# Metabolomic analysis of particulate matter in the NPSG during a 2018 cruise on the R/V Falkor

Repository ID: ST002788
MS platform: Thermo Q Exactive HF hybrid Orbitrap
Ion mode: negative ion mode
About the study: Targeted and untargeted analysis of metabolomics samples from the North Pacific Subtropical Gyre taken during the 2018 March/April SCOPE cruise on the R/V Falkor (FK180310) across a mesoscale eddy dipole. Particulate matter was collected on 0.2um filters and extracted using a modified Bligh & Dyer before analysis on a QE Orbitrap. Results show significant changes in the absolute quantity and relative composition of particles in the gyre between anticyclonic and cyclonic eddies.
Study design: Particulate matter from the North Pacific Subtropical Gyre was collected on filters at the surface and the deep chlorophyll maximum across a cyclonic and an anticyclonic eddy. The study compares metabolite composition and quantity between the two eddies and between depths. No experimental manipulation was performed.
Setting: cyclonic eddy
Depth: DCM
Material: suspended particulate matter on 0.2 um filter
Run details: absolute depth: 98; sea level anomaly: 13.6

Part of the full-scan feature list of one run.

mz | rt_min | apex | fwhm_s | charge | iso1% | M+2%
210.059 | 0.07 | 4.0e6 | 4 | 1 | 9 | -
156.012 | 0.07 | 1.6e6 | 4 | 1 | 6 | 5
214.071 | 0.07 | 1.4e6 | 4 | - | - | -
116.927 | 0.08 | 4.1e7 | 4 | - | - | -
61.987 | 0.08 | 2.9e7 | 4 | - | - | -
107.035 | 0.08 | 1.1e7 | 5 | - | - | -
83.024 | 0.08 | 8.9e6 | 5 | - | - | -
145.051 | 0.08 | 5.2e6 | 5 | - | - | -
85.998 | 0.08 | 5.0e6 | 4 | - | - | -
122.035 | 0.08 | 4.7e6 | 4 | - | - | -
131.035 | 0.08 | 4.4e6 | 4 | - | - | -
157.051 | 0.08 | 2.8e6 | 5 | - | - | -
171.067 | 0.08 | 2.3e6 | 4 | - | - | -
159.067 | 0.08 | 2.0e6 | 5 | - | - | -
86.024 | 0.08 | 1.7e6 | 5 | - | - | -
108.019 | 0.08 | 1.7e6 | 5 | - | - | -
98.024 | 0.08 | 1.4e6 | 5 | - | - | -
137.035 | 0.08 | 1.3e6 | 6 | - | - | -
72.992 | 0.08 | 1.3e6 | 7 | - | - | -
96.959 | 0.08 | 9.3e5 | 6 | - | - | -
96.008 | 0.08 | 8.9e5 | 5 | - | - | -
114.019 | 0.08 | 8.6e5 | 6 | - | - | -
140.046 | 0.08 | 8.5e5 | 6 | - | - | -
94.029 | 0.08 | 7.4e5 | 7 | - | - | -
74.024 | 0.08 | 7.3e5 | 5 | - | - | -
138.030 | 0.08 | 7.2e5 | 6 | - | - | -
173.082 | 0.08 | 7.2e5 | 5 | - | - | -
122.967 | 0.14 | 4.8e6 | 3 | - | - | -
162.959 | 0.14 | 3.7e6 | 5 | - | - | -
188.939 | 0.14 | 3.4e6 | 3 | - | - | -
228.932 | 0.14 | 3.2e6 | 3 | - | - | -
100.985 | 0.14 | 1.8e6 | 6 | - | - | -
294.904 | 0.14 | 1.3e6 | 3 | - | - | -
166.957 | 0.14 | 1.2e6 | 5 | - | - | -
334.897 | 0.14 | 8.5e5 | 4 | - | - | -
400.868 | 0.14 | 7.3e5 | 4 | - | - | -
194.905 | 0.17 | 2.6e6 | 13 | - | - | -
60.008 | 0.19 | 2.0e6 | 206 | - | - | -
60.983 | 0.22 | 1.0e6 | 10 | - | - | -
60.967 | 0.22 | 8.0e5 | 7 | - | - | -
248.973 | 0.23 | 2.7e7 | 496 | - | - | -
106.040 | 0.23 | 1.2e7 | 6 | 1 | 6 | -
107.035 | 0.23 | 3.4e6 | 4 | - | - | -
83.024 | 0.23 | 2.5e6 | 7 | - | - | -
132.056 | 0.23 | 2.1e6 | 4 | 1 | 11 | -
109.040 | 0.23 | 1.9e6 | 7 | - | - | -
91.029 | 0.23 | 1.6e6 | 7 | - | - | -
120.056 | 0.23 | 1.3e6 | 4 | - | - | -
145.051 | 0.23 | 1.2e6 | 4 | - | - | -
105.045 | 0.23 | 1.1e6 | 6 | - | - | -
130.040 | 0.23 | 1.0e6 | 6 | - | - | -
148.051 | 0.23 | 9.2e5 | 4 | - | - | -
131.035 | 0.23 | 8.9e5 | 4 | - | - | -
121.051 | 0.23 | 8.7e5 | 4 | - | - | -
118.040 | 0.23 | 8.2e5 | 4 | - | - | -
157.051 | 0.23 | 7.8e5 | 4 | - | - | -
133.051 | 0.23 | 7.8e5 | 6 | - | - | -
134.035 | 0.23 | 7.8e5 | 4 | - | - | -
82.040 | 0.23 | 7.5e5 | 6 | - | - | -
283.265 | 0.40 | 1.2e6 | 414 | - | - | -
60.983 | 0.42 | 9.5e5 | 14 | - | - | -
107.035 | 0.46 | 2.0e6 | 4 | - | - | -
68.013 | 0.46 | 7.1e5 | 5 | - | - | -
61.001 | 0.56 | 8.9e5 | 6 | - | - | -
60.983 | 0.66 | 1.1e6 | 20 | - | - | -
60.967 | 0.82 | 8.8e5 | 15 | - | - | -
61.001 | 0.88 | 8.6e5 | 8 | - | - | -
83.024 | 0.99 | 2.5e6 | 4 | - | - | -
107.035 | 0.99 | 1.7e6 | 6 | - | - | -
132.056 | 0.99 | 9.4e5 | 5 | - | - | -
82.040 | 0.99 | 7.9e5 | 4 | - | - | -
65.013 | 0.99 | 6.9e5 | 6 | - | - | -
60.983 | 1.03 | 9.8e5 | 8 | - | - | -
107.035 | 1.05 | 1.4e6 | 5 | - | - | -
106.040 | 1.19 | 6.0e6 | 4 | - | - | -
132.056 | 1.19 | 1.1e6 | 12 | - | - | -
116.928 | 1.30 | 9.6e5 | 56 | - | - | -
60.967 | 1.30 | 9.0e5 | 5 | - | - | -
199.170 | 1.30 | 7.5e5 | 126 | - | - | -
60.983 | 1.31 | 1.1e6 | 15 | - | - | -
61.017 | 1.31 | 7.5e5 | 6 | - | - | -
106.040 | 1.37 | 4.6e6 | 12 | - | - | -
109.040 | 1.45 | 1.3e6 | 4 | - | - | -
107.035 | 1.45 | 1.2e6 | 13 | - | - | -
61.002 | 1.47 | 8.2e5 | 5 | - | - | -
106.040 | 1.57 | 8.3e6 | 4 | 1 | 5 | -
83.024 | 1.57 | 3.0e6 | 4 | - | - | -
107.035 | 1.57 | 2.0e6 | 4 | - | - | -
109.040 | 1.57 | 1.5e6 | 4 | - | - | -
91.029 | 1.57 | 1.2e6 | 4 | - | - | -
61.001 | 1.57 | 1.2e6 | 105 | - | - | -
132.056 | 1.57 | 1.1e6 | 6 | - | - | -
145.051 | 1.57 | 9.9e5 | 4 | - | - | -
82.040 | 1.57 | 8.1e5 | 4 | - | - | -
92.024 | 1.57 | 6.9e5 | 4 | - | - | -
212.075 | 1.62 | 2.7e7 | 24 | 1 | 10 | 4
60.983 | 1.67 | 1.1e6 | 7 | - | - | -
255.233 | 1.72 | 1.1e6 | 410 | - | - | -
83.024 | 1.75 | 1.7e6 | 6 | - | - | -
60.983 | 1.76 | 1.1e6 | 14 | - | - | -
60.967 | 1.82 | 9.3e5 | 7 | - | - | -
61.017 | 1.82 | 7.8e5 | 7 | - | - | -
383.096 | 1.92 | 1.9e6 | 7 | 1 | 14 | -
178.843 | 1.95 | 6.9e5 | 27 | - | - | -
158.911 | 1.96 | 1.6e6 | 6 | - | - | -
160.911 | 1.96 | 1.4e6 | 5 | - | - | -
176.843 | 1.96 | 1.1e6 | 8 | - | - | -
259.119 | 2.02 | 8.8e5 | 130 | - | - | -
87.008 | 2.02 | 7.0e5 | 15 | - | - | -
277.130 | 2.04 | 1.7e6 | 85 | 1 | 13 | -
289.130 | 2.04 | 9.9e5 | 105 | 1 | 16 | -
161.081 | 2.15 | 7.9e5 | 25 | - | - | -
61.995 | 2.18 | 8.8e6 | 497 | - | - | -
60.983 | 2.18 | 1.1e6 | 23 | - | - | -
132.056 | 2.22 | 1.0e6 | 5 | - | - | -
61.001 | 2.22 | 8.2e5 | 4 | - | - | -
74.993 | 2.22 | 8.0e5 | 23 | - | - | -
205.072 | 2.24 | 1.2e6 | 172 | - | - | -
91.021 | 2.32 | 7.0e5 | 19 | - | - | -
106.040 | 2.38 | 7.3e6 | 6 | 1 | 6 | -
107.035 | 2.38 | 2.4e6 | 4 | - | - | -
132.056 | 2.38 | 1.4e6 | 5 | - | - | -
109.040 | 2.38 | 1.1e6 | 7 | - | - | -
91.029 | 2.38 | 1.0e6 | 7 | - | - | -
145.051 | 2.38 | 9.8e5 | 4 | - | - | -
60.983 | 2.47 | 1.0e6 | 13 | - | - | -
61.017 | 2.62 | 6.9e5 | 6 | - | - | -
129.060 | 2.70 | 2.2e6 | 19 | 1 | 6 | -
124.990 | 2.75 | 7.1e5 | 19 | - | - | -
60.983 | 2.76 | 1.1e6 | 13 | - | - | -
61.017 | 2.76 | 7.3e5 | 10 | - | - | -
62.996 | 2.81 | 6.4e6 | 499 | - | - | -
76.969 | 2.81 | 1.0e6 | 470 | - | - | -
114.935 | 2.82 | 8.1e5 | 9 | - | - | -
114.935 | 3.01 | 4.7e6 | 19 | 1 | 3 | 49
205.867 | 3.01 | 7.1e5 | 11 | - | - | -
337.907 | 3.02 | 4.4e6 | 22 | - | - | -
123.901 | 3.04 | 8.1e5 | 21 | - | - | -
203.869 | 3.04 | 6.9e5 | 14 | - | - | -
106.040 | 3.05 | 4.3e6 | 12 | - | - | -
339.905 | 3.05 | 2.0e6 | 23 | - | - | -
83.024 | 3.05 | 1.6e6 | 8 | - | - | -
107.035 | 3.05 | 1.2e6 | 12 | - | - | -
109.040 | 3.05 | 1.1e6 | 8 | - | - | -
60.983 | 3.07 | 1.0e6 | 14 | - | - | -
426.839 | 3.07 | 7.7e5 | 15 | - | - | -
60.967 | 3.14 | 8.9e5 | 5 | - | - | -
61.017 | 3.16 | 9.1e5 | 15 | - | - | -
60.983 | 3.25 | 1.0e6 | 16 | - | - | -
115.026 | 3.34 | 1.9e6 | 14 | - | - | -
114.019 | 3.36 | 1.1e6 | 15 | - | - | -
60.967 | 3.39 | 8.0e5 | 15 | - | - | -
61.017 | 3.40 | 8.8e5 | 11 | - | - | -
83.024 | 3.42 | 1.6e6 | 6 | - | - | -
107.035 | 3.65 | 9.8e5 | 9 | - | - | -
106.040 | 3.68 | 3.4e6 | 9 | - | - | -
60.983 | 3.72 | 8.3e5 | 19 | - | - | -
60.983 | 3.78 | 1.0e6 | 25 | - | - | -
136.040 | 3.81 | 2.8e6 | 16 | 1 | 6 | -
60.983 | 3.90 | 9.2e5 | 6 | - | - | -
61.001 | 4.04 | 9.0e5 | 9 | - | - | -
106.040 | 4.07 | 5.5e6 | 4 | - | - | -
107.035 | 4.07 | 1.6e6 | 4 | - | - | -
109.040 | 4.07 | 1.0e6 | 4 | - | - | -
60.983 | 4.09 | 1.0e6 | 15 | - | - | -
83.024 | 4.16 | 1.7e6 | 7 | - | - | -
106.040 | 4.19 | 4.2e6 | 8 | - | - | -
114.935 | 4.22 | 6.9e5 | 52 | - | - | -
60.983 | 4.29 | 1.0e6 | 22 | - | - | -
60.983 | 4.43 | 9.6e5 | 7 | - | - | -
61.017 | 4.57 | 7.2e5 | 12 | - | - | -
106.040 | 4.60 | 6.7e6 | 4 | 1 | 6 | -
83.024 | 4.60 | 2.4e6 | 6 | - | - | -
107.035 | 4.60 | 1.5e6 | 4 | - | - | -
109.040 | 4.60 | 1.5e6 | 4 | - | - | -
91.029 | 4.60 | 1.1e6 | 4 | - | - | -
60.992 | 4.63 | 5.8e8 | 494 | - | - | -
61.987 | 4.69 | 1.2e7 | 22 | - | - | -
60.967 | 4.69 | 7.9e5 | 8 | - | - | -
126.904 | 4.81 | 2.3e6 | 16 | - | - | -
60.983 | 4.86 | 1.0e6 | 9 | - | - | -
60.983 | 4.96 | 1.1e6 | 12 | - | - | -
61.987 | 4.98 | 5.7e6 | 6 | - | - | -
94.979 | 5.01 | 7.0e6 | 484 | - | - | -
106.040 | 5.05 | 5.5e6 | 16 | 1 | 7 | -
107.035 | 5.05 | 1.3e6 | 16 | - | - | -
91.029 | 5.05 | 9.1e5 | 16 | - | - | -
145.051 | 5.05 | 7.6e5 | 5 | - | - | -
83.024 | 5.07 | 1.7e6 | 11 | - | - | -
109.040 | 5.07 | 1.3e6 | 5 | - | - | -
89.023 | 5.08 | 9.5e5 | 37 | - | - | -
114.935 | 5.15 | 7.1e5 | 14 | - | - | -
60.983 | 5.24 | 8.9e5 | 7 | - | - | -
61.996 | 5.24 | 8.1e5 | 492 | - | - | -
61.987 | 5.28 | 2.8e6 | 5 | - | - | -
83.024 | 5.33 | 1.8e6 | 9 | - | - | -
107.035 | 5.33 | 1.5e6 | 10 | - | - | -
109.040 | 5.37 | 1.1e6 | 10 | - | - | -
60.967 | 5.39 | 6.9e5 | 5 | - | - | -
61.001 | 5.52 | 1.1e6 | 77 | - | - | -
83.024 | 5.54 | 1.8e6 | 34 | - | - | -
60.967 | 5.55 | 6.8e5 | 4 | - | - | -
106.040 | 5.63 | 7.4e6 | 4 | - | - | -
132.056 | 5.63 | 1.4e6 | 4 | - | - | -
120.056 | 5.63 | 9.1e5 | 4 | - | - | -
130.040 | 5.63 | 8.2e5 | 4 | - | - | -
277.130 | 5.68 | 1.2e6 | 284 | - | - | -
107.035 | 5.72 | 1.4e6 | 5 | - | - | -
61.001 | 5.72 | 8.4e5 | 8 | - | - | -
91.029 | 5.72 | 8.4e5 | 29 | - | - | -
156.012 | 5.82 | 1.6e6 | 471 | - | - | -
60.983 | 5.89 | 8.7e5 | 14 | - | - | -
109.040 | 6.03 | 1.3e6 | 30 | - | - | -
60.983 | 6.22 | 1.1e6 | 18 | - | - | -
124.990 | 6.23 | 1.2e6 | 24 | - | - | -
126.997 | 6.25 | 9.5e5 | 24 | - | - | -
107.035 | 6.28 | 1.7e6 | 5 | - | - | -
132.056 | 6.28 | 1.1e6 | 5 | - | - | -
83.024 | 6.32 | 1.8e6 | 7 | - | - | -
172.957 | 6.42 | 7.3e5 | 94 | - | - | -
60.983 | 6.48 | 1.0e6 | 20 | - | - | -
132.056 | 6.50 | 1.2e6 | 10 | - | - | -
60.967 | 6.57 | 6.8e5 | 4 | - | - | -
91.029 | 6.66 | 8.6e5 | 5 | - | - | -
60.983 | 6.68 | 1.0e6 | 20 | - | - | -
150.041 | 6.69 | 3.3e6 | 15 | 1 | 6 | -
153.039 | 6.69 | 1.0e6 | 15 | - | - | -
173.045 | 6.84 | 7.1e5 | 147 | - | - | -
132.056 | 6.95 | 1.1e6 | 7 | - | - | -
60.967 | 7.01 | 7.0e5 | 8 | - | - | -
61.115 | 7.01 | 6.8e5 | 74 | - | - | -
205.072 | 7.03 | 1.0e6 | 190 | 1 | 14 | -
60.983 | 7.03 | 8.5e5 | 11 | - | - | -
106.040 | 7.20 | 6.9e6 | 10 | - | - | -
107.035 | 7.20 | 2.4e6 | 4 | - | - | -
145.050 | 7.20 | 7.6e5 | 28 | - | - | -
92.024 | 7.20 | 7.2e5 | 4 | - | - | -
78.918 | 7.21 | 6.4e6 | 4 | - | - | -
60.983 | 7.21 | 1.1e6 | 12 | - | - | -
60.983 | 7.40 | 1.1e6 | 4 | - | - | -
303.682 | 7.43 | 1.7e6 | 40 | - | - | -
301.684 | 7.43 | 1.3e6 | 39 | - | - | -
305.680 | 7.43 | 9.3e5 | 40 | - | - | -
60.967 | 7.46 | 9.8e5 | 9 | - | - | -
106.040 | 7.47 | 6.3e6 | 7 | - | - | -
83.024 | 7.47 | 2.0e6 | 4 | - | - | -
109.040 | 7.47 | 1.7e6 | 4 | - | - | -
107.035 | 7.47 | 1.6e6 | 10 | - | - | -
61.001 | 7.47 | 9.8e5 | 19 | - | - | -
145.051 | 7.47 | 9.3e5 | 5 | - | - | -
61.017 | 7.47 | 8.1e5 | 9 | - | - | -
60.983 | 7.52 | 1.1e6 | 14 | - | - | -
80.916 | 7.55 | 6.0e7 | 39 | - | - | -
140.918 | 7.55 | 5.4e6 | 37 | - | - | -
254.882 | 7.58 | 1.0e6 | 53 | - | - | -
260.741 | 7.60 | 1.5e6 | 26 | 1 | 15 | -
78.918 | 7.61 | 5.0e7 | 39 | - | - | -
142.916 | 7.61 | 5.2e6 | 38 | - | - | -
264.737 | 7.63 | 4.9e6 | 40 | 1 | 11 | 42
262.739 | 7.63 | 4.4e6 | 41 | - | - | -
252.884 | 7.63 | 8.8e5 | 56 | - | - | -
106.040 | 7.73 | 8.3e6 | 4 | 1 | 5 | -
83.024 | 7.73 | 2.3e6 | 4 | - | - | -
109.040 | 7.73 | 2.0e6 | 4 | - | - | -
107.035 | 7.73 | 2.0e6 | 4 | - | - | -
132.056 | 7.73 | 1.3e6 | 7 | - | - | -
91.029 | 7.73 | 1.1e6 | 6 | - | - | -
145.051 | 7.73 | 9.4e5 | 4 | - | - | -
65.013 | 7.73 | 8.8e5 | 6 | - | - | -
82.029 | 7.73 | 7.7e5 | 5 | - | - | -
92.024 | 7.73 | 6.9e5 | 5 | - | - | -
60.967 | 7.75 | 9.0e5 | 12 | - | - | -
90.970 | 7.76 | 6.8e5 | 82 | - | - | -
60.983 | 7.78 | 1.0e6 | 12 | - | - | -
74.993 | 7.79 | 1.5e6 | 94 | - | - | -
61.017 | 7.81 | 7.7e5 | 9 | - | - | -
60.983 | 7.87 | 9.6e5 | 14 | - | - | -
184.822 | 7.89 | 1.2e6 | 61 | - | - | -
182.824 | 7.92 | 2.5e6 | 62 | - | - | -
180.826 | 7.92 | 1.3e6 | 60 | - | - | -
216.791 | 8.10 | 9.3e5 | 19 | - | - | -
218.789 | 8.12 | 2.1e6 | 20 | 1 | 12 | 86
174.839 | 8.19 | 2.8e6 | 22 | - | - | -
172.841 | 8.21 | 1.7e6 | 21 | 1 | 15 | -
208.934 | 8.21 | 8.2e5 | 24 | - | - | -
176.836 | 8.22 | 1.7e6 | 20 | 1 | 11 | -
132.867 | 8.22 | 9.7e5 | 52 | - | - | -
92.927 | 8.24 | 7.8e5 | 13 | - | - | -
129.892 | 8.25 | 8.7e5 | 8 | - | - | -
98.966 | 8.30 | 1.2e6 | 22 | - | - | -
129.892 | 8.32 | 1.1e6 | 4 | - | - | -
92.927 | 8.36 | 9.6e5 | 8 | - | - | -
312.909 | 8.36 | 6.8e5 | 33 | 1 | 24 | 47
129.892 | 8.42 | 1.4e6 | 8 | - | - | -
330.919 | 8.42 | 7.3e5 | 35 | - | - | -
61.987 | 8.61 | 1.5e6 | 15 | - | - | -
131.889 | 8.67 | 1.7e6 | 30 | - | - | -
129.892 | 8.69 | 1.7e6 | 15 | - | - | -
94.924 | 8.72 | 1.1e6 | 27 | - | - | -
94.924 | 8.93 | 1.2e6 | 54 | - | - | -
92.927 | 9.05 | 1.7e6 | 72 | - | - | -
142.972 | 9.26 | 1.1e6 | 21 | - | - | -
195.976 | 9.26 | 9.1e5 | 21 | - | - | -
87.971 | 9.27 | 9.7e5 | 21 | - | - | -
140.975 | 9.29 | 1.2e6 | 22 | - | - | -
70.945 | 9.35 | 3.4e6 | 27 | - | - | -
72.942 | 9.35 | 2.8e6 | 27 | - | - | -
61.987 | 9.41 | 1.1e7 | 32 | - | - | -
144.869 | 9.47 | 1.1e6 | 34 | - | - | -
146.866 | 9.53 | 1.1e6 | 42 | - | - | -
134.883 | 9.55 | 2.7e6 | 18 | 1 | 7 | 6
130.888 | 9.57 | 3.7e7 | 19 | 1 | 11 | 41
128.891 | 9.57 | 3.3e7 | 19 | 1 | 13 | -
110.925 | 9.57 | 3.1e6 | 15 | 1 | 13 | 77
197.808 | 9.57 | 2.9e6 | 5 | - | - | -
160.841 | 9.57 | 2.6e6 | 5 | - | - | -
162.838 | 9.57 | 2.5e6 | 4 | - | - | -
195.810 | 9.57 | 2.4e6 | 5 | - | - | -
199.805 | 9.57 | 1.3e6 | 6 | - | - | -
96.969 | 9.61 | 8.4e6 | 22 | 1 | 1 | 41
155.910 | 9.61 | 1.0e6 | 11 | 1 | 14 | 76
224.812 | 9.63 | 1.5e6 | 5 | 1 | 23 | 79
222.815 | 9.63 | 7.0e5 | 4 | 1 | 23 | -
92.959 | 9.64 | 1.3e6 | 14 | - | - | -
132.867 | 9.66 | 8.7e5 | 14 | - | - | -
60.983 | 9.67 | 7.9e5 | 6 | - | - | -
124.006 | 9.72 | 8.7e5 | 14 | - | - | -
106.040 | 9.75 | 2.4e6 | 7 | - | - | -
60.983 | 9.77 | 8.7e5 | 8 | - | - | -
74.993 | 9.78 | 4.3e6 | 202 | - | - | -
205.071 | 9.83 | 1.7e6 | 69 | - | - | -
132.983 | 9.84 | 9.7e5 | 199 | - | - | -
76.990 | 9.89 | 6.9e5 | 202 | - | - | -
90.970 | 9.92 | 1.3e6 | 22 | - | - | -
60.983 | 10.01 | 9.5e5 | 18 | - | - | -
161.045 | 10.01 | 8.2e5 | 90 | - | - | -
353.150 | 10.06 | 2.6e6 | 14 | - | - | -
106.040 | 10.09 | 3.9e6 | 17 | - | - | -
107.035 | 10.09 | 1.3e6 | 17 | - | - | -
132.056 | 10.09 | 7.5e5 | 35 | - | - | -
61.987 | 10.14 | 3.1e6 | 28 | - | - | -
90.970 | 10.14 | 1.1e6 | 13 | - | - | -
61.001 | 10.23 | 1.0e6 | 36 | - | - | -
60.983 | 10.29 | 9.2e5 | 13 | - | - | -
106.040 | 10.33 | 4.0e6 | 5 | - | - | -
83.024 | 10.33 | 1.5e6 | 4 | - | - | -
107.035 | 10.33 | 1.1e6 | 6 | - | - | -
109.040 | 10.33 | 9.0e5 | 6 | - | - | -
94.979 | 10.40 | 5.0e6 | 173 | - | - | -
76.969 | 10.41 | 7.6e5 | 106 | - | - | -
90.970 | 10.43 | 1.4e6 | 32 | - | - | -
60.983 | 10.43 | 1.0e6 | 18 | - | - | -
107.035 | 10.53 | 1.1e6 | 6 | - | - | -
129.018 | 10.55 | 7.0e5 | 75 | - | - | -
61.987 | 10.58 | 2.3e6 | 75 | - | - | -
61.001 | 10.73 | 8.9e5 | 5 | - | - | -
213.078 | 10.84 | 1.2e6 | 701 | - | - | -
146.045 | 10.85 | 1.4e6 | 14 | 1 | 8 | -
60.983 | 10.87 | 9.8e5 | 10 | - | - | -
106.040 | 10.90 | 5.2e6 | 4 | - | - | -
83.024 | 10.90 | 1.9e6 | 4 | - | - | -
109.040 | 10.90 | 1.4e6 | 4 | - | - | -
107.035 | 10.90 | 1.0e6 | 4 | - | - | -
91.029 | 10.90 | 8.5e5 | 4 | - | - | -
132.056 | 10.90 | 7.0e5 | 4 | - | - | -
60.983 | 10.96 | 9.8e5 | 12 | - | - | -
353.150 | 10.98 | 2.4e6 | 11 | - | - | -
83.024 | 11.07 | 8.9e5 | 7 | - | - | -
60.983 | 11.13 | 9.0e5 | 5 | - | - | -
83.024 | 11.15 | 1.2e6 | 9 | - | - | -
106.040 | 11.20 | 4.4e6 | 8 | - | - | -
107.035 | 11.20 | 1.6e6 | 4 | - | - | -
109.040 | 11.20 | 1.1e6 | 9 | - | - | -
132.056 | 11.20 | 8.2e5 | 8 | - | - | -
60.983 | 11.21 | 8.9e5 | 4 | - | - | -
60.983 | 11.27 | 8.7e5 | 6 | - | - | -
61.115 | 11.29 | 6.9e5 | 47 | - | - | -
107.035 | 11.33 | 1.1e6 | 4 | - | - | -
83.024 | 11.33 | 1.1e6 | 8 | - | - | -
109.040 | 11.33 | 9.4e5 | 11 | - | - | -
91.029 | 11.33 | 7.6e5 | 8 | - | - | -
132.056 | 11.33 | 6.8e5 | 8 | - | - | -
106.040 | 11.35 | 3.9e6 | 8 | 1 | 6 | -
107.035 | 11.41 | 1.3e6 | 4 | - | - | -
60.983 | 11.46 | 9.4e5 | 11 | - | - | -
121.043 | 11.53 | 2.1e6 | 12 | 1 | 7 | -
117.018 | 11.58 | 8.8e5 | 28 | - | - | -
60.870 | 11.60 | 6.8e5 | 6 | - | - | -
60.983 | 11.69 | 1.0e6 | 6 | - | - | -
107.035 | 11.75 | 1.5e6 | 11 | - | - | -
132.056 | 11.75 | 1.0e6 | 13 | - | - | -
91.029 | 11.75 | 7.4e5 | 7 | - | - | -
106.040 | 11.80 | 4.6e6 | 7 | 1 | 7 | -
109.040 | 11.80 | 1.3e6 | 7 | - | - | -
212.075 | 11.81 | 1.1e7 | 712 | - | - | -
147.029 | 11.84 | 1.5e6 | 82 | 1 | 8 | -
60.983 | 11.95 | 9.3e5 | 24 | - | - | -
90.970 | 12.06 | 1.6e6 | 86 | - | - | -
60.983 | 12.21 | 9.7e5 | 8 | - | - | -
60.967 | 12.27 | 7.7e5 | 9 | - | - | -
